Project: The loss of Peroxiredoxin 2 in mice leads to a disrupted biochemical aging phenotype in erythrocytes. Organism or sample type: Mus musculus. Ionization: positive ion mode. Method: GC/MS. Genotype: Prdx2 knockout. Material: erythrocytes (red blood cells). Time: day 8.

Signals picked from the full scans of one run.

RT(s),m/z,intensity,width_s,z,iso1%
470,221.1,9.9e4,2,-,-
470,168.1,9.4e4,2,-,-
470,280.2,9.1e4,2,-,-
470,58.2,7.7e4,1,-,-
470,116.2,6.6e4,1,-,-
470,353.1,6.5e4,1,-,-
470,66.1,6.4e4,3,-,-
470,251.1,6.4e4,1,-,-
470,117.0,6.2e4,3,-,-
470,279.7,6.1e4,2,-,-
471,265.1,1.1e5,4,-,-
471,209.1,8.5e4,2,-,-
472,170.2,1.7e5,1,-,-
472,77.3,7.3e4,1,-,-
472,96.0,7.1e4,4,-,-
472,205.9,6.1e4,1,-,-
473,145.3,6.2e4,1,-,-
473,148.1,1.4e5,2,-,-
473,149.1,8.7e4,2,-,-
473,191.2,7.5e4,2,-,-
473,189.2,7.0e4,2,-,-
473,72.2,1.9e5,2,-,-
473,133.1,8.1e4,2,-,-
473,175.2,7.5e4,1,-,-
473,55.1,6.9e4,1,-,-
473,117.0,6.1e4,1,-,-
475,146.6,1.4e5,3,-,-
476,132.8,6.5e4,2,-,-
478,192.3,6.2e4,1,-,-
480,72.7,1.6e5,1,-,-
480,193.1,6.8e4,4,-,-
480,206.0,7.4e4,1,-,-
481,65.9,1.0e5,1,-,-
481,191.2,6.5e4,7,-,-
482,209.0,8.3e4,2,-,-
483,76.2,6.9e4,3,-,-
483,66.2,6.5e4,2,-,-
484,69.0,7.7e4,6,-,-
485,208.1,1.4e5,2,-,-
485,133.0,8.2e4,2,-,-
485,153.1,6.6e4,1,-,-
485,117.1,5.9e4,1,-,-
485,193.8,1.6e5,1,-,-
485,193.1,1.6e5,1,-,-
485,180.2,1.4e5,2,-,-
485,59.1,1.2e5,1,-,-
485,192.1,9.5e4,2,-,-
485,75.9,8.8e4,2,-,-
485,118.9,7.8e4,1,-,-
485,78.1,7.7e4,2,-,-
485,269.5,7.5e4,1,-,-
485,71.0,7.3e4,2,-,-
485,179.2,7.0e4,1,-,-
485,51.1,6.9e4,1,-,-
485,206.0,6.4e4,3,-,-
485,58.2,6.1e4,2,-,-
485,63.1,5.9e4,1,-,-
485,194.3,1.6e5,2,-,-
485,146.3,1.3e5,2,-,-
485,91.1,1.1e5,1,-,-
485,298.2,1.0e5,1,-,-
485,104.0,1.0e5,2,-,-
485,131.1,8.8e4,2,-,-
485,103.1,7.5e4,2,-,-
485,132.1,7.1e4,2,-,-
485,76.2,8.8e4,2,-,-
488,100.1,1.3e5,1,-,-
488,218.2,1.0e5,1,-,-
488,188.3,7.2e4,1,-,-
488,202.3,7.0e4,1,-,-
488,209.1,6.2e4,2,-,-
489,69.2,6.7e4,2,-,-
489,149.1,9.3e4,2,-,-
489,206.4,6.2e4,2,-,-
489,258.2,2.5e5,2,-,-
489,154.6,2.1e5,1,-,-
489,148.1,1.6e5,1,-,-
489,58.1,1.2e5,1,-,-
489,76.0,6.5e4,1,-,-
489,145.7,6.2e4,2,-,-
489,56.1,6.1e4,2,-,-
489,131.2,6.1e4,2,-,-
490,146.5,2.2e5,3,-,-
490,59.1,1.1e5,1,-,-
490,133.1,8.1e4,2,-,-
490,121.2,6.1e4,1,-,-
490,66.0,1.3e5,1,-,-
491,132.8,6.0e4,2,-,-
492,58.1,6.3e4,1,-,-
492,74.5,9.2e4,3,-,-
493,280.9,8.0e4,2,-,-
494,74.0,1.0e5,1,-,-
494,148.0,6.5e4,2,-,-
494,447.3,6.4e4,2,-,-
495,191.1,6.8e4,2,-,-
496,146.8,2.1e5,2,-,-
496,208.1,1.3e5,2,-,-
497,72.2,1.3e5,3,-,-
497,146.2,7.6e4,3,-,-
497,149.1,6.6e4,2,-,-
